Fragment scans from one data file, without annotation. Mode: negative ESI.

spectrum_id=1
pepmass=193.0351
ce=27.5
mass,I(rel)
57.0334,5
59.0126,62
69.0336,4
71.0127,62
72.9920,100
73.0283,28
75.0076,14
83.0127,6
85.0284,48
87.0078,11
89.0233,22
95.0128,8
99.0078,10
101.0235,39
103.0028,54
113.0235,52
129.0187,5
131.0341,9
133.0135,4
158.8461,16
161.0449,10
178.0266,6
193.0354,14
END

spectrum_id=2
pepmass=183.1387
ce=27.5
mass,I(rel)
59.0126,2
65.0134,1
95.0127,1
97.0285,1
111.0082,1
112.9844,1
121.0648,1
124.0158,1
124.0395,1
139.0028,1
139.0761,1
139.1117,1
152.9823,1
156.0560,1
157.0515,1
168.0064,2
183.1387,100
END

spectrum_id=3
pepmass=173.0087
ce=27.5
mass,I(rel)
55.0177,8
57.0333,4
58.0287,6
59.0126,9
67.0178,9
71.0127,100
72.9920,9
73.0283,7
83.0127,12
85.0284,20
87.0078,8
93.0335,15
96.9922,5
99.0077,31
100.0759,8
111.0079,16
112.9871,46
115.0027,6
124.9873,27
128.0709,16
142.9979,65
173.0087,9
END

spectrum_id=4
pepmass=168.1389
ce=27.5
mass,I(rel)
58.0286,100
125.0236,7
168.1388,8
END

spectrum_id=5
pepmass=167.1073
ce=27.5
mass,I(rel)
82.0400,1
91.0180,1
95.0128,2
95.0493,1
97.0286,1
99.0556,1
108.0208,12
111.0080,1
123.0080,2
123.0444,11
124.0158,2
125.0236,2
125.0349,1
139.0396,2
140.0246,1
141.0663,1
152.0109,24
153.0153,2
167.1073,100
END

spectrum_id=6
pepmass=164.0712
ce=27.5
mass,I(rel)
72.0079,38
121.0287,6
147.0445,100
148.0479,8
164.0712,52
END

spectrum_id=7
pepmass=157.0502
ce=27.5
mass,I(rel)
59.0126,4
113.0599,100
114.0633,6
127.0028,4
130.0404,6
157.0506,16
END

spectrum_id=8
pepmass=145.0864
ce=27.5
mass,I(rel)
65.0134,5
99.0806,100
100.0838,7
118.0403,18
119.0242,8
145.0865,51
END

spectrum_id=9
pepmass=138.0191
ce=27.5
mass,I(rel)
108.0208,50
109.0241,3
111.0079,4
138.0190,100
END

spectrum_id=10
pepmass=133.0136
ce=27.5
mass,I(rel)
71.0127,75
72.9920,15
87.0077,7
89.0233,9
115.0028,100
116.0059,4
133.0135,29
END

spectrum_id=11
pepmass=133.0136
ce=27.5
mass,I(rel)
71.0127,79
72.9920,13
87.0077,15
89.0233,12
115.0028,100
116.0062,4
133.0135,28
END

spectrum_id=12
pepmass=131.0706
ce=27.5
mass,I(rel)
69.0334,10
73.0284,4
85.0648,100
86.0680,5
131.0706,51
END

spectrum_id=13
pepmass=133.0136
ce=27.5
mass,I(rel)
71.0127,73
72.9920,15
87.0077,7
89.0234,9
115.0029,100
116.0063,5
133.0136,28
END

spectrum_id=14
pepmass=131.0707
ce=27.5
mass,I(rel)
65.0133,4
69.0334,10
73.0283,5
85.0648,100
86.0681,5
89.0137,5
91.0288,4
131.0707,52
END

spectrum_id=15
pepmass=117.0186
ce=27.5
mass,I(rel)
73.0283,100
99.0077,9
117.0185,19
END

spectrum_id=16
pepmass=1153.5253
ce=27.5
mass,I(rel)
83.0127,2
107.0118,5
125.0236,7
151.0031,17
161.0240,5
167.0346,2
175.0395,2
261.0564,2
284.0331,3
305.0464,4
306.0539,2
308.0334,6
309.0410,8
322.0482,3
323.0568,3
325.1456,6
351.1245,6
354.0383,2
369.1350,4
433.1298,12
451.1396,6
477.1570,18
495.1672,7
731.2574,5
893.3080,3
991.4725,37
992.4760,6
1153.5255,100
END

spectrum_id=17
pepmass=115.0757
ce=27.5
mass,I(rel)
59.0126,8
65.0134,14
71.0127,7
71.0491,16
72.0442,2
73.0396,61
74.0237,17
87.0077,2
89.0135,39
97.9304,5
115.0756,100
END

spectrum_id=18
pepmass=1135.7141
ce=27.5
mass,I(rel)
83.0128,5
83.0491,7
101.0234,13
113.0235,5
161.0449,5
225.1608,11
451.3298,9
677.4980,100
678.5011,13
END

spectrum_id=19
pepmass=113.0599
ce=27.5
mass,I(rel)
55.0177,9
57.0334,30
58.0287,10
68.9945,55
69.0335,14
71.0127,6
71.0239,21
72.0079,14
72.9921,6
83.0127,7
84.0206,14
85.0284,100
86.0237,9
96.0080,13
113.0599,47
END

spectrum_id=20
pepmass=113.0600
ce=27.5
mass,I(rel)
55.0177,8
57.0333,31
58.0286,8
68.9945,49
69.0334,14
71.0129,7
71.0239,19
72.0079,18
72.9919,5
83.0128,7
84.0206,15
85.0284,100
86.0237,8
96.0082,12
113.0599,92
END

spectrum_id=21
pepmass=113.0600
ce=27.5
mass,I(rel)
55.0176,7
57.0334,25
58.0286,9
68.9945,39
69.0334,12
70.9102,5
71.0126,8
71.0239,23
72.0080,17
72.9920,5
83.0128,5
84.0207,11
85.0284,100
86.0238,14
86.0318,5
96.0080,16
END

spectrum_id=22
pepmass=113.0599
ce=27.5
mass,I(rel)
55.0176,11
57.0334,30
58.0285,9
68.9945,31
69.0335,16
71.0126,7
71.0239,16
72.0080,15
72.9920,7
83.0128,7
83.0241,4
84.0205,19
85.0284,100
86.0237,13
86.0318,5
95.0127,4
96.0080,21
113.0599,64
END

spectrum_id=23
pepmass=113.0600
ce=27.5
mass,I(rel)
55.0176,8
57.0333,31
58.0285,8
68.9945,36
69.0334,15
71.0125,7
71.0238,19
72.0078,21
72.9919,9
83.0127,5
84.0205,9
85.0284,100
86.0237,19
95.0128,5
96.0081,26
113.0600,49
END

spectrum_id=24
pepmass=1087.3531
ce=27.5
mass,I(rel)
133.0287,4
285.0410,100
286.0444,6
461.0736,57
462.0773,5
END

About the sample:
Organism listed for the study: Causonis japonica
MS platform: Q Exactive
Title: Reference metabolome of Causonis japonica, several tissues, redundant spectra removed
